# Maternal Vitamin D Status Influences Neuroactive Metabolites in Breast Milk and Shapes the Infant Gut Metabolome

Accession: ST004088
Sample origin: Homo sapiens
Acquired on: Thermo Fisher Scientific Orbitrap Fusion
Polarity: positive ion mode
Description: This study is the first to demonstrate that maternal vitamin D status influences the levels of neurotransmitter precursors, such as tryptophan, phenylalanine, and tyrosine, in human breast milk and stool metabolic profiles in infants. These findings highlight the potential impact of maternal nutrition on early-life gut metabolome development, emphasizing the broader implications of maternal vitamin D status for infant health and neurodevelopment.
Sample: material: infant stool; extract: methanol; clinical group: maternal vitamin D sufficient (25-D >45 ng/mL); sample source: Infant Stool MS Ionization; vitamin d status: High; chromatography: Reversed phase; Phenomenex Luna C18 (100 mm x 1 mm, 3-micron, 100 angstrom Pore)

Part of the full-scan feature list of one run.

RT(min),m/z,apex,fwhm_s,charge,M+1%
16.70,263.1242,3.0e4,11,2,34
16.70,450.3209,2.9e4,18,1,32
16.70,251.6163,2.7e4,10,2,37
16.70,610.4137,2.6e4,7,-,-
16.70,540.2480,2.5e4,8,-,-
16.70,466.3157,2.5e4,9,1,31
16.71,243.6300,1.4e5,10,1,6
16.71,264.1244,1.1e5,10,2,35
16.71,245.1536,6.6e4,8,1,20
16.71,246.1138,4.4e4,8,2,29
16.71,254.1189,3.7e4,10,2,34
16.71,242.6109,2.5e4,9,-,-
16.71,245.1136,1.9e4,9,-,-
16.72,638.3742,1.0e5,7,2,67
16.72,265.1221,4.0e4,10,-,-
16.72,629.3876,3.7e4,8,2,62
16.72,317.2263,3.6e4,8,1,26
16.72,233.6056,3.0e4,11,2,46
16.72,234.6058,1.9e4,10,-,-
16.73,452.3366,1.4e5,8,-,-
16.73,636.8697,1.0e5,6,-,-
16.73,545.2515,7.3e4,9,-,-
16.73,435.7406,6.3e4,8,-,-
16.73,282.2395,5.8e4,13,2,41
16.73,479.2747,5.5e4,8,-,-
16.73,272.1294,5.3e4,11,2,37
16.73,455.7520,5.2e4,8,2,57
16.73,447.3101,5.0e4,16,1,22
16.73,502.2246,3.9e4,10,1,29
16.73,436.7381,2.7e4,8,2,56
16.73,637.4299,2.5e4,6,1,45
16.73,610.9154,2.4e4,3,-,-
16.73,547.2468,2.4e4,10,-,-
16.73,519.2274,2.2e4,8,-,-
16.73,544.2499,2.1e4,7,-,-
16.73,433.7407,1.9e4,8,-,-
16.73,256.1168,1.9e4,11,-,-
16.74,255.1191,4.5e4,11,2,35
16.74,547.2220,2.9e4,11,-,-
16.75,155.1067,2.3e4,22,-,-
16.76,449.3259,2.8e4,10,-,-
16.77,284.2948,2.0e4,13,-,-
16.77,382.2047,2.0e4,9,-,-
16.79,270.2791,9.0e4,11,-,-
16.81,416.3368,2.2e4,8,-,-
16.82,332.2617,6.0e4,9,-,-
16.84,371.3293,5.3e4,10,-,-
16.84,309.1332,3.1e4,9,1,20
16.85,163.0754,8.7e4,12,1,12
16.85,288.1593,7.7e4,8,1,19
16.85,239.1278,6.9e4,11,-,-
16.85,261.1097,5.7e4,8,1,16
16.85,540.2274,3.7e4,8,1,27
16.86,423.2932,4.4e4,9,-,-
16.86,404.3885,3.7e4,10,1,26
16.86,242.6222,3.7e4,8,2,31
16.86,271.1216,2.9e4,9,-,-
16.86,314.3052,2.0e4,9,-,-
16.87,242.6032,3.1e4,9,-,-
16.87,587.2855,2.7e4,9,1,33
16.88,241.6031,3.2e4,6,-,-
16.88,272.1218,3.0e4,8,2,45
16.88,427.2450,2.5e4,9,-,-
16.88,263.1165,2.0e4,8,-,-
16.89,451.3414,8.1e4,10,1,30
16.89,572.3573,4.3e4,8,-,-
16.89,605.2959,2.3e4,23,1,51
16.90,433.3309,4.4e4,13,-,-
16.93,250.6083,2.2e4,7,2,35
16.94,356.3159,3.5e4,10,1,30
16.95,631.2387,3.4e4,9,-,-
16.95,403.2840,2.2e4,8,-,-
16.96,327.3369,4.2e4,8,1,20
16.97,371.3292,5.8e4,12,-,-
16.97,172.9563,2.6e4,46,-,-
17.00,379.2992,3.3e4,9,1,35
17.01,416.3237,2.8e4,9,-,-
17.01,397.3098,2.9e4,10,-,-
17.01,385.3423,2.2e4,8,-,-
17.03,415.3204,8.8e4,11,-,-
17.04,466.3522,2.9e4,10,1,29
17.05,346.2046,7.1e4,14,1,19
17.06,280.7353,2.7e4,12,2,32
17.06,282.2791,1.8e4,8,-,-
17.07,343.2954,1.3e5,9,1,26
17.07,274.7340,2.2e4,12,2,41
17.08,375.2891,1.8e4,8,-,-
17.10,601.2647,4.2e4,9,-,-
17.11,555.3519,3.5e4,9,1,32
17.11,357.2787,3.2e4,9,-,-
17.12,532.3673,2.7e4,9,1,37
17.13,150.0372,2.2e4,10,-,-
17.13,199.9879,5.5e4,298,-,-
17.13,413.3048,3.9e4,10,1,33
17.14,330.3002,3.0e4,9,-,-
17.15,316.3209,1.1e5,12,-,-
17.15,129.0547,8.8e4,118,1,8
17.15,386.3262,2.2e4,15,-,-
17.15,341.3526,2.1e4,7,1,28
17.16,368.1891,2.4e4,8,1,26
17.17,355.2632,6.9e4,11,1,27
17.17,358.2774,4.2e4,8,1,25
17.17,317.3243,2.3e4,11,-,-
17.18,176.1182,7.2e4,18,1,13
17.18,408.2823,2.0e4,10,-,-
17.20,410.2980,5.9e4,8,-,-
17.20,442.3523,5.5e4,8,1,28
17.20,401.3048,3.1e4,8,-,-
17.20,111.9845,2.6e4,604,-,-
17.20,417.2997,2.5e4,9,-,-
17.20,349.3212,2.4e4,9,1,21
17.21,370.2046,3.7e4,13,1,31
17.21,465.3207,2.7e4,9,-,-
17.21,483.3311,2.1e4,11,1,41
17.22,346.3315,7.8e4,8,-,-
17.22,447.3101,6.3e4,12,1,34
17.22,270.2791,6.0e4,12,1,20
17.23,223.0965,2.0e4,11,-,-
17.25,403.3205,8.3e4,9,-,-
17.25,286.3104,4.8e4,13,1,25
17.25,358.3316,2.0e4,11,1,29
17.25,429.2996,1.9e4,13,1,46
17.27,449.3258,3.6e4,10,1,34
17.27,439.3415,3.4e4,9,1,28
17.27,385.3099,5.1e4,7,1,31
17.27,421.3310,4.7e4,8,1,31
17.27,404.3239,2.4e4,9,-,-
17.27,353.3526,2.0e4,9,-,-
17.28,184.1696,2.3e4,9,-,-
17.30,137.9875,7.0e4,55,-,-
17.31,423.2884,8.6e4,8,1,25
17.32,221.1536,1.9e4,14,-,-
17.33,228.1958,1.1e5,15,-,-
17.33,429.2480,3.8e4,8,1,25
17.33,411.3579,2.3e4,10,1,29
17.34,174.9567,2.4e4,44,-,-
17.37,397.3243,2.9e4,39,-,-
17.38,620.2826,1.8e4,10,1,53
17.40,583.2542,8.7e4,8,1,38
17.40,321.2423,2.3e4,21,-,-
17.40,355.2577,1.8e4,9,-,-
17.42,156.9660,3.2e4,57,-,-
17.42,171.9930,2.2e4,52,-,-
17.43,236.9386,2.8e4,42,-,-
17.44,198.1853,1.9e4,7,-,-
17.45,184.9609,3.6e4,297,-,-
17.47,593.3576,1.8e4,7,1,37
17.48,285.1233,2.7e4,9,-,-
17.49,279.0933,5.1e4,9,1,19
17.49,371.3353,2.5e4,12,-,-
17.50,384.2201,8.6e4,8,-,-
17.50,372.2201,5.3e4,10,1,25
17.50,431.3152,3.9e4,10,-,-
17.50,291.2083,2.2e4,8,-,-
17.53,467.3362,3.8e4,8,1,28
17.53,522.3419,2.3e4,7,1,27
17.53,470.3259,2.2e4,9,1,41
17.53,385.2233,2.2e4,8,-,-
17.53,357.2788,2.0e4,9,-,-
17.54,449.3257,3.7e4,8,1,25
17.54,424.3418,1.9e4,8,1,26
17.54,472.3416,5.3e4,14,1,35
17.55,520.3625,2.4e4,10,-,-
17.56,453.3571,2.1e4,7,-,-
17.57,394.3062,3.0e4,8,-,-
17.57,636.1627,2.5e4,11,-,-
17.58,371.3280,7.0e4,7,-,-
17.58,465.3205,4.4e4,10,1,30
17.58,328.3209,3.4e4,10,-,-
17.58,585.3259,2.0e4,8,-,-
17.58,409.2792,1.9e4,13,1,35
17.59,373.2866,6.8e4,6,-,-
17.60,348.2203,2.9e4,14,-,-
17.61,537.3825,2.0e4,9,-,-
17.61,265.1511,2.0e4,11,-,-
17.61,450.3573,2.0e4,8,1,40
17.62,176.1182,8.1e4,10,1,11
17.62,504.2377,3.0e4,6,-,-
17.63,247.1216,1.1e5,13,1,7
17.63,640.8972,6.0e4,8,-,-
17.63,337.2525,5.4e4,10,-,-
17.64,248.1193,4.8e4,12,2,34
17.64,508.2110,3.6e4,12,-,-
17.64,438.7536,2.5e4,9,-,-
17.64,252.6242,2.0e4,13,-,-
17.64,269.1953,5.3e4,10,2,36
17.64,632.4104,2.5e4,7,2,87
17.64,507.2437,2.3e4,9,-,-
17.64,293.1089,2.0e4,9,-,-
17.65,437.2544,1.3e5,9,2,50
17.65,639.8926,7.1e4,8,-,-
17.65,508.2358,2.6e4,13,-,-
17.65,468.3313,2.5e4,9,-,-
17.65,435.2463,2.0e4,10,2,55
17.66,544.2586,1.3e5,13,1,32
17.66,424.3054,1.2e5,11,1,25
17.66,431.2763,1.1e5,12,1,39
17.66,503.2322,9.6e4,12,-,-
17.66,641.3973,9.5e4,8,2,67
17.66,640.3949,9.2e4,7,-,-
17.66,436.2541,8.4e4,9,2,53
17.66,428.2679,7.4e4,9,2,52
17.66,246.1214,7.1e4,10,2,34
17.66,521.2426,4.6e4,14,1,36
17.66,247.6233,3.7e4,13,-,-
17.66,409.2946,3.0e4,9,-,-
17.66,509.2183,2.3e4,10,1,35
17.67,353.2476,1.4e5,10,1,24
17.67,506.2404,6.5e4,12,-,-
17.67,452.3366,6.1e4,11,1,24
17.67,438.2520,4.3e4,10,-,-
17.67,376.2827,4.3e4,8,-,-
17.67,565.3772,3.8e4,14,1,35
17.67,256.1269,3.0e4,13,2,33
17.67,642.8967,3.0e4,7,-,-
17.67,639.3874,2.3e4,5,-,-
17.67,344.1891,2.2e4,10,-,-
17.67,243.6300,1.9e4,11,2,42
17.68,129.0546,7.4e4,2,-,-
17.68,425.2894,3.7e4,9,1,33
17.68,253.6242,2.5e4,10,-,-
17.69,504.2379,3.0e4,7,1,29
17.69,547.2667,1.9e4,13,1,33
17.70,373.2902,6.1e4,6,-,-
17.70,373.2927,4.2e4,3,-,-
17.72,371.3287,6.4e4,12,-,-
17.73,285.3345,7.0e4,8,1,12
17.73,364.2634,3.3e4,12,2,42
17.75,129.0546,7.2e4,5,-,-
17.80,498.2593,2.2e4,10,1,36
17.81,289.2161,2.3e4,9,1,27
17.82,554.3468,4.7e4,9,1,46
17.84,295.2527,3.7e4,14,-,-
17.87,596.3605,2.2e4,10,1,44
17.88,294.7509,1.1e5,15,1,9
17.88,255.1591,2.1e4,13,-,-
17.88,240.1805,1.9e4,75,-,-
17.89,330.3366,2.9e4,8,1,27
17.91,298.3104,8.8e4,10,1,24
17.91,541.1263,2.0e4,20,1,42
17.92,282.2031,4.1e4,9,2,32
17.92,363.3371,2.5e4,10,-,-
17.92,360.2931,2.4e4,8,-,-
17.95,319.1903,5.9e4,8,1,20
17.96,601.2646,2.0e4,9,1,45
17.98,271.1879,8.1e4,10,1,17
17.98,444.3680,5.4e4,9,1,32
17.98,409.2946,2.8e4,8,-,-
17.99,294.2638,7.0e4,11,1,19
17.99,176.9719,6.7e4,242,-,-
17.99,371.3320,4.2e4,12,-,-
18.00,249.2060,1.4e5,10,1,16
18.00,420.3214,4.0e4,10,1,28
18.00,172.1696,3.9e4,9,-,-
18.00,225.1961,2.0e4,11,-,-
18.01,491.2780,3.8e4,10,1,35
18.01,424.3419,3.4e4,10,-,-
18.01,216.1383,2.9e4,8,-,-
18.02,417.3361,2.1e4,14,-,-
18.02,225.1485,5.6e4,9,-,-
18.05,117.9595,3.1e4,828,-,-
18.05,236.9386,2.7e4,85,-,-
18.05,130.9665,1.9e4,95,-,-
18.07,345.2172,5.2e4,9,1,30
18.07,451.3414,1.9e4,9,-,-
18.08,129.0699,2.0e4,13,-,-
18.09,307.2267,2.2e4,9,-,-
18.11,333.2635,4.7e4,9,-,-
18.12,592.3203,1.9e4,20,-,-
18.12,370.2046,8.0e4,10,-,-
18.18,591.3168,4.1e4,22,-,-
18.18,498.2593,2.2e4,11,1,35
18.18,469.2250,4.2e4,26,-,-
18.21,204.9668,3.8e4,250,-,-
18.21,172.9563,2.3e4,87,-,-
18.21,129.0546,8.6e4,26,-,-
18.25,158.9861,4.9e4,595,-,-
18.25,186.9810,2.1e4,340,-,-
18.26,583.2543,2.4e4,10,1,46
18.26,623.4078,2.3e4,9,1,44
18.29,595.3732,3.1e4,9,-,-
18.30,579.3930,6.7e4,14,-,-
18.30,417.3361,3.0e4,9,1,40
18.31,190.1339,9.8e4,11,1,12
18.31,465.3028,2.1e4,30,1,35
18.34,580.3963,2.2e4,15,-,-
18.37,414.3576,4.6e4,18,1,32
18.37,374.3626,3.6e4,9,1,29
18.38,227.9828,3.1e4,232,-,-
18.39,407.2789,2.6e4,11,1,29
18.40,156.9907,1.1e5,432,-,-
18.40,374.2357,3.2e4,16,1,23
18.41,297.2424,5.2e4,13,1,23
18.42,279.2318,4.0e4,13,1,23
18.44,522.3784,3.6e4,10,1,33
18.44,265.1322,2.7e4,7,2,36
18.47,129.0546,9.0e4,27,-,-
18.47,491.3297,3.2e4,28,-,-
18.49,226.1226,2.4e4,9,-,-
18.51,471.2408,2.6e4,13,1,26
18.52,613.3935,2.8e4,10,-,-
18.55,202.1802,5.2e4,603,-,-
18.58,215.9784,1.9e4,28,-,-
18.60,313.2373,4.3e4,11,-,-
18.60,432.3186,3.7e4,10,-,-
18.60,172.1696,2.4e4,19,-,-
18.61,467.3363,3.3e4,9,1,34
18.61,289.2109,2.4e4,8,2,47
18.62,449.3259,3.2e4,10,-,-
18.62,331.2478,6.5e4,10,-,-
18.62,295.2267,3.2e4,12,1,25
18.62,198.1853,3.0e4,9,-,-
18.62,413.3047,2.6e4,10,1,27
18.63,517.2936,5.4e4,10,1,28
18.64,431.3153,1.1e5,10,-,-
18.64,223.0965,4.4e4,10,1,16
18.65,190.1339,7.7e4,4,-,-
18.65,368.0190,1.9e4,8,-,-
18.66,149.0233,1.2e5,18,-,-
18.67,387.2891,3.0e4,9,1,29
18.68,371.3006,3.9e4,8,-,-
18.68,177.0546,6.5e4,10,1,15
18.70,129.0546,8.4e4,5,-,-
18.72,556.3625,8.5e4,9,1,37
18.77,417.3361,5.0e4,11,1,30
18.78,435.3466,2.4e4,12,-,-
18.79,191.1372,2.5e4,11,-,-
18.80,129.0546,8.5e4,3,-,-
18.80,371.3293,5.0e4,16,-,-
18.80,448.2513,2.3e4,10,1,28
18.81,284.2083,2.5e4,12,2,53
18.82,429.2996,2.9e4,10,1,33
18.85,256.1458,2.0e4,11,-,-
18.87,355.2632,1.3e5,29,-,-
18.88,549.3085,1.8e4,12,1,35
18.89,356.2665,3.3e4,32,1,16
18.90,371.3259,6.4e4,5,-,-
18.91,265.1322,6.3e4,9,2,29
18.91,199.1693,3.6e4,11,-,-
18.92,251.2005,3.4e4,12,-,-
18.92,266.1299,2.5e4,8,2,45
18.92,582.3814,2.0e4,9,-,-
18.93,129.0546,8.4e4,13,-,-
18.93,181.1587,2.0e4,10,-,-
18.93,249.1849,1.8e4,14,-,-
18.97,179.1067,4.4e4,13,-,-
18.97,400.2514,2.0e4,12,-,-
19.01,613.3934,3.1e4,11,1,35
19.01,595.3831,1.9e4,11,-,-
19.01,312.3624,2.7e4,10,1,28
19.02,393.2974,9.1e4,151,1,26
19.04,233.9924,2.1e4,10,-,-
19.05,251.0001,9.8e4,12,1,8
19.05,473.9272,2.3e4,10,-,-
19.06,345.2424,1.8e4,37,-,-
19.06,372.0658,8.4e4,7,1,13
19.06,376.0598,2.5e4,7,-,-
19.06,471.9302,2.3e4,10,-,-
19.06,174.9921,2.0e4,10,-,-
19.07,252.9971,6.3e4,12,1,8
19.07,371.3293,5.5e4,9,-,-
19.08,358.3680,2.1e4,8,-,-
19.09,482.2280,2.8e4,9,1,26
19.10,129.0546,8.8e4,11,-,-
19.11,409.3422,4.3e4,9,1,28
19.11,252.1230,4.0e4,10,1,16
19.13,495.2769,1.9e4,23,-,-
19.19,377.2557,3.4e4,3,-,-
19.20,376.2429,4.7e4,4,-,-
19.21,376.2767,3.5e4,10,-,-
19.21,451.3196,2.8e4,9,1,31
19.22,438.3152,2.6e4,14,-,-
19.22,585.2696,2.2e4,11,1,41
19.23,417.3360,5.0e4,11,1,26
19.23,463.3274,2.9e4,17,1,35
19.24,228.1201,1.0e5,10,2,26
19.24,371.3291,6.5e4,16,-,-
19.24,419.3014,2.2e4,13,-,-
19.25,236.1063,1.3e5,10,2,24
19.25,437.3118,1.0e5,14,-,-
19.25,129.0546,7.0e4,3,-,-
19.25,238.1042,6.6e4,11,2,27
19.25,475.1758,6.1e4,10,1,23
19.25,362.2725,5.9e4,16,1,22
19.25,257.6198,5.9e4,11,-,-
19.25,402.7148,4.8e4,8,1,43
19.25,414.2151,4.7e4,13,1,26
19.25,449.3481,2.0e4,11,1,29
19.26,404.2191,8.3e4,7,2,48
19.26,395.2326,6.3e4,8,2,41
19.26,403.2180,4.5e4,8,2,45
19.26,348.1216,4.5e4,10,-,-
19.26,444.2965,3.6e4,13,1,30
19.26,405.2168,3.1e4,8,2,47
19.26,258.6175,2.3e4,10,-,-
19.26,434.3121,2.1e4,14,1,34
19.26,350.1170,1.8e4,9,-,-
19.27,246.1118,1.8e4,10,-,-
19.28,235.6024,1.4e5,9,-,-
19.28,371.3265,4.3e4,12,-,-
